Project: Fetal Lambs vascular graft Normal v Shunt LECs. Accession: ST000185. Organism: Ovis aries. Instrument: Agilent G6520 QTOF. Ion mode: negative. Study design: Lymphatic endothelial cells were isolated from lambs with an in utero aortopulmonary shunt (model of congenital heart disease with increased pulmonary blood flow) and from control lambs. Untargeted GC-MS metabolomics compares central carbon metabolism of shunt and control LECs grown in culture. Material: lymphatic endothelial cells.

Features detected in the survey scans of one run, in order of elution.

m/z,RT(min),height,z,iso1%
436.867,28.69,1.4e3,-,-
223.024,28.69,1.2e3,-,-
256.898,28.69,1.0e3,-,-
253.027,28.69,8.2e2,-,-
208.070,28.71,1.4e3,-,-
285.044,28.71,8.3e2,-,-
305.216,28.73,1.4e3,-,-
434.880,28.73,8.9e2,-,-
439.118,28.73,8.3e2,-,-
186.970,28.74,1.1e3,-,-
274.882,28.74,8.5e2,-,-
433.296,28.76,1.1e3,-,-
233.043,28.78,1.2e3,-,-
473.844,28.78,1.2e3,-,-
486.942,28.78,1.1e3,-,-
354.849,28.78,8.3e2,-,-
445.188,28.79,1.5e3,-,-
218.922,28.79,1.2e3,-,-
181.002,28.79,1.1e3,-,-
958.972,28.79,1.0e3,-,-
171.102,28.79,9.3e2,-,-
209.002,28.79,8.4e2,-,-
280.236,28.81,1.2e3,-,-
297.152,28.81,9.9e2,-,-
203.007,28.81,9.7e2,-,-
444.956,28.81,9.7e2,-,-
185.152,28.81,8.7e2,-,-
984.997,28.81,8.7e2,-,-
606.001,28.83,1.3e3,-,-
196.880,28.83,1.2e3,-,-
182.964,28.83,1.1e3,-,-
165.012,28.83,9.6e2,-,-
706.989,28.84,1.2e3,-,-
247.052,28.84,9.4e2,-,-
202.036,28.84,8.5e2,-,-
457.832,28.84,8.1e2,-,-
350.849,28.84,8.0e2,-,-
436.861,28.86,1.3e3,-,-
396.218,28.86,1.2e3,-,-
293.186,28.86,1.1e3,-,-
256.897,28.88,1.0e3,-,-
363.009,28.88,9.0e2,-,-
264.032,28.88,8.2e2,-,-
440.856,28.89,1.1e3,-,-
535.808,28.89,8.1e2,-,-
807.989,28.91,1.1e3,-,-
484.937,28.91,9.0e2,-,-
278.944,28.93,1.4e3,-,-
161.004,28.93,1.1e3,-,-
243.970,28.93,1.0e3,-,-
855.977,28.93,8.7e2,-,-
272.885,28.93,8.2e2,-,-
293.180,28.94,1.3e3,-,-
544.959,28.94,9.3e2,-,-
277.207,28.94,9.2e2,-,-
498.876,28.94,8.5e2,-,-
177.041,28.96,1.3e3,-,-
440.854,28.96,1.1e3,-,-
356.994,28.96,8.5e2,-,-
285.100,28.98,1.2e3,-,-
250.018,28.98,1.0e3,-,-
241.216,28.98,9.7e2,-,-
552.814,28.98,8.4e2,-,-
280.981,28.99,1.5e3,-,-
476.837,28.99,1.2e3,-,-
370.867,28.99,1.2e3,-,-
249.154,28.99,8.3e2,-,-
291.198,29.01,1.2e3,-,-
161.001,29.01,8.6e2,-,-
691.971,29.01,8.2e2,-,-
241.972,29.01,8.2e2,-,-
323.004,29.01,8.0e2,-,-
414.862,29.03,1.6e3,-,-
254.903,29.03,1.4e3,-,-
354.854,29.03,9.7e2,-,-
486.947,29.03,8.8e2,-,-
216.924,29.04,1.5e3,-,-
253.021,29.04,8.8e2,-,-
210.930,29.04,8.3e2,-,-
272.880,29.04,8.0e2,-,-
304.987,29.06,1.4e3,-,-
498.878,29.06,9.1e2,-,-
295.227,29.06,8.8e2,-,-
194.933,29.08,1.6e3,-,-
284.268,29.08,1.5e3,-,-
370.872,29.08,1.1e3,-,-
432.907,29.08,9.0e2,-,-
433.293,29.08,8.6e2,-,-
319.231,29.09,1.2e3,-,-
536.806,29.09,8.8e2,-,-
192.884,29.11,1.3e3,-,-
330.981,29.11,1.0e3,-,-
339.196,29.13,1.0e3,-,-
468.890,29.13,8.4e2,-,-
958.983,29.14,9.4e2,-,-
172.829,29.14,8.6e2,-,-
223.021,29.16,1.1e3,-,-
218.926,29.18,1.1e3,-,-
161.005,29.18,8.8e2,-,-
439.115,29.21,1.0e3,-,-
